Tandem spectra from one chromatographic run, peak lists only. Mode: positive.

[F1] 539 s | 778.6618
| mz | Int. |
| :--- | :--- |
| 193.020 | 5 |
| 221.048 | 16 |
| 237.045 | 7 |
| 397.378 | 4 |
| 473.328 | 29 |
| 491.339 | 6 |
| 701.569 | 4 |
| 710.383 | 11 |
| 710.411 | 5 |
| 725.600 | 5 |
| 731.582 | 4 |
| 743.625 | 84 |
| 761.655 | 5 |
| 778.665 | 100 |

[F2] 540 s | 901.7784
| mz | Int. |
| :--- | :--- |
| 599.505 | 8 |
| 600.507 | 8 |
| 601.518 | 56 |
| 602.524 | 100 |
| 603.535 | 33 |
| 604.538 | 61 |
| 621.488 | 5 |
| 884.782 | 20 |

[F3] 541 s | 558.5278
| mz | Int. |
| :--- | :--- |
| 130.159 | 25 |
| 165.091 | 47 |
| 167.095 | 3 |
| 558.527 | 100 |

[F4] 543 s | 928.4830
| mz | Int. |
| :--- | :--- |
| 603.523 | 21 |
| 603.550 | 13 |
| 604.533 | 11 |
| 604.558 | 13 |
| 605.566 | 7 |
| 606.561 | 5 |
| 621.484 | 15 |
| 623.492 | 5 |
| 623.512 | 7 |
| 734.560 | 9 |
| 870.425 | 12 |
| 901.462 | 21 |
| 903.745 | 100 |
| 928.496 | 86 |

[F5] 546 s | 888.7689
| mz | Int. |
| :--- | :--- |
| 573.483 | 3 |
| 575.506 | 11 |
| 589.488 | 3 |
| 589.518 | 8 |
| 591.498 | 3 |
| 591.533 | 7 |
| 597.490 | 8 |
| 601.518 | 10 |
| 603.532 | 3 |
| 615.504 | 4 |
| 853.731 | 51 |
| 880.744 | 3 |
| 888.778 | 100 |

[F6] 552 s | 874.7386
| mz | Int. |
| :--- | :--- |
| 575.505 | 97 |
| 576.508 | 8 |
| 577.520 | 86 |
| 600.509 | 4 |
| 601.520 | 100 |
| 603.534 | 11 |
| 857.756 | 19 |

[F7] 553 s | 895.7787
| mz | Int. |
| :--- | :--- |
| 179.143 | 10 |
| 277.216 | 20 |
| 575.501 | 11 |
| 576.509 | 6 |
| 577.515 | 9 |
| 601.519 | 100 |
| 613.482 | 80 |
| 615.499 | 70 |
| 639.494 | 5 |
| 877.734 | 5 |
| 878.730 | 6 |

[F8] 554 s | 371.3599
| mz | Int. |
| :--- | :--- |
| 116.969 | 54 |
| 134.979 | 7 |
| 150.134 | 5 |
| 184.856 | 4 |
| 195.036 | 100 |
| 268.951 | 13 |
| 310.997 | 16 |
| 329.007 | 37 |
| 353.040 | 14 |
| 371.360 | 64 |

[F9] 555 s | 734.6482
| mz | Int. |
| :--- | :--- |
| 184.074 | 18 |
| 356.975 | 4 |
| 365.207 | 7 |
| 369.355 | 26 |
| 369.387 | 5 |
| 435.344 | 9 |
| 437.392 | 4 |
| 601.516 | 8 |
| 609.254 | 6 |
| 616.181 | 9 |
| 716.301 | 3 |
| 716.603 | 3 |
| 716.652 | 6 |
| 734.639 | 100 |

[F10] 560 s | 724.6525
| mz | Int. |
| :--- | :--- |
| 397.387 | 5 |
| 425.362 | 22 |
| 451.379 | 13 |
| 465.399 | 11 |
| 467.408 | 5 |
| 479.411 | 5 |
| 493.428 | 6 |
| 507.442 | 6 |
| 535.471 | 5 |
| 549.488 | 7 |
| 563.499 | 8 |
| 577.528 | 5 |
| 664.453 | 7 |
| 724.645 | 100 |

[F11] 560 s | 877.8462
| mz | Int. |
| :--- | :--- |
| 575.506 | 8 |
| 576.509 | 13 |
| 577.521 | 56 |
| 578.525 | 100 |
| 579.533 | 8 |
| 580.537 | 11 |
| 597.487 | 5 |
| 603.535 | 36 |
| 604.540 | 73 |
| 860.778 | 5 |

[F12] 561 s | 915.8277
| mz | Int. |
| :--- | :--- |
| 59.064 | 12 |
| 577.520 | 10 |
| 578.527 | 19 |
| 599.503 | 11 |
| 600.509 | 21 |
| 601.519 | 28 |
| 602.523 | 46 |
| 615.498 | 23 |
| 616.504 | 49 |
| 617.514 | 42 |
| 618.518 | 100 |
| 877.729 | 9 |
| 880.756 | 14 |
| 898.755 | 37 |

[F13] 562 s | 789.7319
| mz | Int. |
| :--- | :--- |
| 489.395 | 7 |
| 490.398 | 9 |
| 491.410 | 60 |
| 492.414 | 100 |
| 494.426 | 5 |
| 599.506 | 22 |
| 600.507 | 79 |
| 602.521 | 9 |
| 772.654 | 38 |

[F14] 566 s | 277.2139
| mz | Int. |
| :--- | :--- |
| 67.059 | 7 |
| 79.054 | 7 |
| 91.056 | 3 |
| 93.075 | 3 |
| 95.051 | 11 |
| 109.103 | 3 |
| 157.052 | 20 |
| 179.141 | 7 |
| 217.022 | 62 |
| 217.041 | 12 |
| 241.196 | 9 |
| 259.202 | 4 |
| 277.215 | 100 |

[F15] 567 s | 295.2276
| mz | Int. |
| :--- | :--- |
| 101.108 | 4 |
| 116.968 | 62 |
| 134.978 | 6 |
| 179.144 | 18 |
| 195.036 | 98 |
| 237.083 | 100 |
| 259.196 | 4 |
| 277.215 | 33 |
| 295.229 | 11 |

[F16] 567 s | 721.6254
| mz | Int. |
| :--- | :--- |
| 59.063 | 7 |
| 229.219 | 1 |
| 382.352 | 4 |
| 451.219 | 3 |
| 580.534 | 14 |
| 580.554 | 4 |
| 719.380 | 2 |
| 721.627 | 100 |

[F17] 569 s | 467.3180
| mz | Int. |
| :--- | :--- |
| 116.971 | 9 |
| 159.118 | 4 |
| 182.053 | 8 |
| 195.051 | 4 |
| 197.080 | 66 |
| 257.226 | 34 |
| 273.158 | 19 |
| 417.280 | 17 |
| 467.315 | 100 |

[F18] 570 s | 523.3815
| mz | Int. |
| :--- | :--- |
| 149.154 | 2 |
| 195.045 | 3 |
| 197.079 | 20 |
| 197.087 | 8 |
| 231.101 | 6 |
| 251.142 | 3 |
| 264.272 | 6 |
| 491.384 | 16 |
| 523.378 | 100 |

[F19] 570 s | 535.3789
| mz | Int. |
| :--- | :--- |
| 95.088 | 5 |
| 123.122 | 4 |
| 149.129 | 4 |
| 175.151 | 5 |
| 195.036 | 7 |
| 197.080 | 35 |
| 215.175 | 3 |
| 219.104 | 7 |
| 237.108 | 6 |
| 517.365 | 11 |
| 535.378 | 100 |

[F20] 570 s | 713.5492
| mz | Int. |
| :--- | :--- |
| 137.132 | 2 |
| 197.078 | 19 |
| 212.201 | 1 |
| 369.345 | 4 |
| 411.347 | 4 |
| 412.355 | 7 |
| 439.372 | 10 |
| 440.378 | 23 |
| 443.305 | 2 |
| 468.424 | 2 |
| 523.476 | 9 |
| 524.468 | 11 |
| 552.521 | 7 |
| 713.550 | 100 |

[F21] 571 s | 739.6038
| mz | Int. |
| :--- | :--- |
| 439.380 | 29 |
| 440.380 | 41 |
| 465.396 | 22 |
| 466.399 | 40 |
| 468.415 | 10 |
| 493.424 | 11 |
| 494.430 | 28 |
| 521.455 | 8 |
| 522.460 | 22 |
| 549.493 | 7 |
| 550.494 | 29 |
| 577.524 | 9 |
| 578.523 | 36 |
| 739.606 | 100 |

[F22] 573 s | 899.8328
| mz | Int. |
| :--- | :--- |
| 599.505 | 30 |
| 600.508 | 61 |
| 601.521 | 52 |
| 602.524 | 100 |
| 882.766 | 46 |

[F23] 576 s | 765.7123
| mz | Int. |
| :--- | :--- |
| 464.386 | 13 |
| 465.396 | 13 |
| 466.397 | 19 |
| 467.409 | 61 |
| 468.414 | 85 |
| 491.410 | 43 |
| 492.412 | 97 |
| 520.443 | 19 |
| 548.477 | 23 |
| 575.507 | 32 |
| 576.507 | 100 |
| 578.525 | 17 |
| 580.538 | 13 |
| 604.534 | 22 |

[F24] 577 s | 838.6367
| mz | Int. |
| :--- | :--- |
| 184.074 | 5 |
| 519.443 | 16 |
| 537.264 | 4 |
| 565.508 | 3 |
| 599.503 | 12 |
| 761.497 | 11 |
| 761.523 | 6 |
| 773.513 | 3 |
| 773.542 | 19 |
| 779.614 | 7 |
| 791.558 | 14 |
| 803.590 | 6 |
| 821.603 | 3 |
| 838.633 | 100 |

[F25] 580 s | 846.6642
| mz | Int. |
| :--- | :--- |
| 547.473 | 68 |
| 548.481 | 4 |
| 549.488 | 100 |
| 573.487 | 59 |
| 575.505 | 62 |
| 601.522 | 66 |
| 661.619 | 6 |
| 744.627 | 6 |
| 829.734 | 17 |
| 846.672 | 49 |

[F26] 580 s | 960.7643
| mz | Int. |
| :--- | :--- |
| 599.512 | 4 |
| 603.533 | 3 |
| 613.476 | 4 |
| 615.509 | 2 |
| 625.531 | 2 |
| 647.504 | 4 |
| 647.531 | 2 |
| 649.522 | 36 |
| 673.521 | 3 |
| 878.729 | 3 |
| 895.738 | 6 |
| 943.752 | 7 |
| 943.800 | 3 |
| 960.778 | 100 |

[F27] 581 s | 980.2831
| mz | Int. |
| :--- | :--- |
| 147.065 | 2 |
| 221.083 | 5 |
| 265.017 | 1 |
| 281.050 | 6 |
| 341.020 | 3 |
| 355.070 | 12 |
| 369.115 | 2 |
| 429.087 | 12 |
| 503.108 | 3 |
| 503.132 | 1 |
| 960.769 | 3 |
| 980.278 | 100 |

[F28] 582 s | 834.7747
| mz | Int. |
| :--- | :--- |
| 184.073 | 31 |
| 264.270 | 15 |
| 530.534 | 13 |
| 535.475 | 24 |
| 537.488 | 93 |
| 547.473 | 17 |
| 549.498 | 9 |
| 561.488 | 100 |
| 563.504 | 19 |
| 575.505 | 90 |
| 577.518 | 16 |
| 589.520 | 16 |
| 603.538 | 8 |
| 821.663 | 27 |

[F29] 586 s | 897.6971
| mz | Int. |
| :--- | :--- |
| 576.506 | 1 |
| 593.453 | 1 |
| 597.487 | 1 |
| 598.493 | 1 |
| 599.503 | 10 |
| 600.505 | 18 |
| 601.520 | 1 |
| 602.523 | 2 |
| 603.528 | 1 |
| 617.452 | 1 |
| 879.743 | 1 |
| 880.749 | 8 |
| 894.834 | 1 |
| 897.699 | 100 |

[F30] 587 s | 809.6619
| mz | Int. |
| :--- | :--- |
| 60.084 | 1 |
| 184.073 | 4 |
| 507.463 | 1 |
| 521.456 | 1 |
| 531.437 | 1 |
| 549.495 | 2 |
| 550.492 | 3 |
| 553.425 | 1 |
| 575.499 | 1 |
| 626.506 | 1 |
| 750.509 | 3 |
| 774.664 | 1 |
| 809.665 | 100 |

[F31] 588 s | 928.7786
| mz | Int. |
| :--- | :--- |
| 551.515 | 8 |
| 575.499 | 32 |
| 599.512 | 21 |
| 601.518 | 85 |
| 602.524 | 8 |
| 603.539 | 34 |
| 627.538 | 18 |
| 629.547 | 100 |
| 630.544 | 8 |
| 631.569 | 56 |
| 817.531 | 10 |
| 848.673 | 19 |
| 911.806 | 40 |
| 925.912 | 12 |

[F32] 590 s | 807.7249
| mz | Int. |
| :--- | :--- |
| 59.063 | 4 |
| 184.075 | 10 |
| 508.444 | 4 |
| 509.467 | 5 |
| 510.465 | 11 |
| 534.452 | 8 |
| 547.469 | 4 |
| 548.478 | 7 |
| 562.477 | 5 |
| 562.501 | 7 |
| 576.513 | 4 |
| 590.517 | 6 |
| 771.643 | 4 |
| 807.725 | 100 |

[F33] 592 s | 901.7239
| mz | Int. |
| :--- | :--- |
| 599.501 | 1 |
| 600.510 | 2 |
| 601.520 | 13 |
| 602.525 | 25 |
| 603.536 | 8 |
| 604.539 | 14 |
| 621.484 | 2 |
| 884.780 | 5 |
| 901.726 | 100 |

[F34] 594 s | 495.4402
| mz | Int. |
| :--- | :--- |
| 57.069 | 4 |
| 95.088 | 2 |
| 195.036 | 16 |
| 259.068 | 24 |
| 495.444 | 100 |

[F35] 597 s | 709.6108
| mz | Int. |
| :--- | :--- |
| 165.091 | 14 |
| 177.090 | 5 |
| 189.128 | 3 |
| 203.119 | 4 |
| 265.259 | 2 |
| 369.354 | 3 |
| 427.362 | 25 |
| 427.392 | 4 |
| 429.371 | 9 |
| 443.326 | 5 |
| 445.368 | 58 |
| 608.447 | 4 |
| 709.620 | 100 |

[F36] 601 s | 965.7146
| mz | Int. |
| :--- | :--- |
| 203.180 | 5 |
| 269.224 | 5 |
| 287.238 | 4 |
| 337.274 | 14 |
| 349.216 | 3 |
| 599.503 | 58 |
| 601.517 | 5 |
| 623.502 | 37 |
| 625.527 | 5 |
| 685.430 | 4 |
| 880.748 | 3 |
| 903.723 | 3 |
| 903.762 | 5 |
| 965.702 | 100 |

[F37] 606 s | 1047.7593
| mz | Int. |
| :--- | :--- |
| 116.970 | 4 |
| 195.036 | 68 |
| 700.538 | 11 |
| 853.729 | 17 |
| 927.737 | 6 |
| 951.747 | 3 |
| 1030.787 | 5 |
| 1047.757 | 100 |

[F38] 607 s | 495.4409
| mz | Int. |
| :--- | :--- |
| 57.074 | 5 |
| 195.040 | 2 |
| 259.066 | 12 |
| 495.439 | 100 |

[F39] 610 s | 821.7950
| mz | Int. |
| :--- | :--- |
| 519.442 | 7 |
| 520.447 | 11 |
| 521.457 | 8 |
| 522.462 | 15 |
| 523.473 | 55 |
| 524.477 | 97 |
| 547.475 | 51 |
| 548.478 | 100 |
| 550.491 | 7 |
| 575.505 | 41 |
| 576.509 | 97 |
| 578.524 | 8 |
| 603.536 | 7 |
| 604.540 | 18 |

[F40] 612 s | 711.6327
| mz | Int. |
| :--- | :--- |
| 151.077 | 15 |
| 165.090 | 21 |
| 191.110 | 6 |
| 203.105 | 7 |
| 205.121 | 5 |
| 427.353 | 39 |
| 445.370 | 29 |
| 693.511 | 3 |
| 711.625 | 100 |

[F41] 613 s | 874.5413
| mz | Int. |
| :--- | :--- |
| 574.493 | 6 |
| 575.505 | 51 |
| 576.509 | 100 |
| 577.512 | 61 |
| 599.505 | 24 |
| 600.509 | 64 |
| 601.514 | 46 |
| 602.525 | 4 |
| 856.751 | 22 |
| 857.753 | 31 |

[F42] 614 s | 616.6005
| mz | Int. |
| :--- | :--- |
| 250.255 | 4 |
| 262.253 | 34 |
| 264.269 | 5 |
| 280.262 | 5 |
| 497.144 | 2 |
| 498.148 | 5 |
| 543.474 | 2 |
| 557.170 | 14 |
| 586.601 | 1 |
| 598.595 | 10 |
| 616.602 | 100 |

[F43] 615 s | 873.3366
| mz | Int. |
| :--- | :--- |
| 573.487 | 18 |
| 575.505 | 100 |
| 576.508 | 6 |
| 577.519 | 27 |
| 599.504 | 71 |
| 601.519 | 5 |
| 855.744 | 28 |

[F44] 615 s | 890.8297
| mz | Int. |
| :--- | :--- |
| 264.268 | 9 |
| 575.514 | 8 |
| 577.512 | 4 |
| 586.591 | 10 |
| 586.631 | 2 |
| 589.518 | 4 |
| 591.536 | 13 |
| 593.549 | 2 |
| 599.505 | 5 |
| 603.531 | 6 |
| 605.543 | 2 |
| 608.520 | 2 |
| 873.753 | 3 |
| 890.828 | 100 |

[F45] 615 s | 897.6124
| mz | Int. |
| :--- | :--- |
| 550.495 | 11 |
| 551.506 | 65 |
| 552.508 | 100 |
| 575.501 | 24 |
| 576.511 | 41 |
| 577.522 | 11 |
| 578.530 | 11 |
| 599.505 | 70 |
| 600.510 | 93 |
| 601.521 | 35 |
| 623.504 | 32 |
| 624.510 | 63 |
| 880.749 | 65 |
| 881.760 | 12 |

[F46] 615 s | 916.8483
| mz | Int. |
| :--- | :--- |
| 262.254 | 11 |
| 264.269 | 2 |
| 392.385 | 1 |
| 575.508 | 1 |
| 603.538 | 1 |
| 605.553 | 3 |
| 612.608 | 15 |
| 617.544 | 1 |
| 898.862 | 1 |
| 899.763 | 1 |
| 899.796 | 1 |
| 913.824 | 1 |
| 916.850 | 100 |

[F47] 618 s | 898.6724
| mz | Int. |
| :--- | :--- |
| 575.504 | 18 |
| 577.520 | 6 |
| 597.489 | 7 |
| 599.505 | 68 |
| 601.520 | 100 |
| 603.536 | 25 |
| 625.520 | 15 |
| 863.750 | 5 |
| 881.762 | 44 |

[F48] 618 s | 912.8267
| mz | Int. |
| :--- | :--- |
| 564.504 | 11 |
| 565.511 | 12 |
| 589.521 | 33 |
| 590.524 | 90 |
| 591.527 | 82 |
| 599.505 | 68 |
| 601.518 | 38 |
| 613.518 | 21 |
| 614.520 | 18 |
| 615.534 | 100 |
| 624.505 | 19 |
| 625.513 | 32 |
| 827.709 | 16 |
| 895.770 | 77 |

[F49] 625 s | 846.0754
| mz | Int. |
| :--- | :--- |
| 546.465 | 16 |
| 547.474 | 63 |
| 548.478 | 100 |
| 550.489 | 7 |
| 563.509 | 7 |
| 573.489 | 22 |
| 574.490 | 18 |
| 575.492 | 13 |
| 599.507 | 37 |
| 600.510 | 50 |
| 601.519 | 6 |
| 602.522 | 15 |
| 743.636 | 10 |
| 828.720 | 45 |

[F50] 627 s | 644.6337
| mz | Int. |
| :--- | :--- |
| 133.101 | 2 |
| 137.132 | 3 |
| 250.249 | 6 |
| 262.251 | 38 |
| 262.278 | 3 |
| 264.270 | 4 |
| 280.262 | 9 |
| 601.520 | 12 |
| 626.626 | 13 |
| 626.644 | 8 |
| 644.634 | 100 |

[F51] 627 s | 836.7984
| mz | Int. |
| :--- | :--- |
| 535.473 | 5 |
| 537.490 | 97 |
| 549.489 | 13 |
| 551.505 | 12 |
| 563.505 | 100 |
| 565.521 | 6 |
| 577.521 | 87 |
| 591.537 | 10 |

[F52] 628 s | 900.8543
| mz | Int. |
| :--- | :--- |
| 263.237 | 8 |
| 339.290 | 4 |
| 575.504 | 6 |
| 577.519 | 13 |
| 599.504 | 67 |
| 601.519 | 96 |
| 603.534 | 100 |
| 605.549 | 10 |
| 627.535 | 16 |
| 865.766 | 8 |
| 883.776 | 61 |
| 897.946 | 6 |

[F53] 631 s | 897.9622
| mz | Int. |
| :--- | :--- |
| 575.504 | 5 |
| 576.509 | 10 |
| 598.493 | 7 |
| 599.502 | 53 |
| 600.508 | 100 |
| 601.519 | 4 |
| 602.523 | 9 |
| 624.510 | 5 |
| 880.750 | 47 |
| 894.764 | 16 |

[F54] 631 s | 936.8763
| mz | Int. |
| :--- | :--- |
| 264.269 | 15 |
| 614.628 | 9 |
| 632.636 | 100 |
| 936.868 | 39 |

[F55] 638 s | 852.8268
| mz | Int. |
| :--- | :--- |
| 551.502 | 32 |
| 552.507 | 22 |
| 553.508 | 25 |
| 577.519 | 16 |
| 578.522 | 45 |
| 579.530 | 100 |

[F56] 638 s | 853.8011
| mz | Int. |
| :--- | :--- |
| 551.503 | 13 |
| 552.507 | 26 |
| 553.512 | 9 |
| 554.513 | 4 |
| 578.524 | 7 |
| 579.531 | 39 |
| 580.536 | 64 |
| 597.488 | 3 |
| 853.798 | 100 |

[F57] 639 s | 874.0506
| mz | Int. |
| :--- | :--- |
| 573.490 | 9 |
| 574.492 | 16 |
| 575.504 | 53 |
| 576.508 | 100 |
| 578.524 | 4 |
| 599.504 | 25 |
| 600.507 | 61 |
| 601.517 | 8 |
| 602.523 | 18 |
| 856.747 | 39 |

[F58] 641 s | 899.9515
| mz | Int. |
| :--- | :--- |
| 599.505 | 32 |
| 600.508 | 62 |
| 601.520 | 54 |
| 602.524 | 100 |
| 882.767 | 49 |

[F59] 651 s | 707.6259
| mz | Int. |
| :--- | :--- |
| 165.091 | 2 |
| 287.277 | 3 |
| 305.253 | 3 |
| 311.254 | 17 |
| 383.367 | 10 |
| 384.367 | 14 |
| 385.398 | 2 |
| 386.386 | 1 |
| 408.316 | 4 |
| 427.360 | 3 |
| 445.370 | 4 |
| 602.530 | 6 |
| 690.632 | 4 |
| 707.630 | 100 |

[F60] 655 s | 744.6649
| mz | Int. |
| :--- | :--- |
| 147.116 | 6 |
| 175.160 | 12 |
| 215.180 | 4 |
| 243.208 | 7 |
| 261.245 | 6 |
| 271.243 | 5 |
| 275.282 | 5 |
| 397.385 | 100 |
| 603.534 | 7 |
| 603.564 | 5 |

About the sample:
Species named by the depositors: Homo sapiens/Rattus norvegicus
Method: QTOF positive mode
Study: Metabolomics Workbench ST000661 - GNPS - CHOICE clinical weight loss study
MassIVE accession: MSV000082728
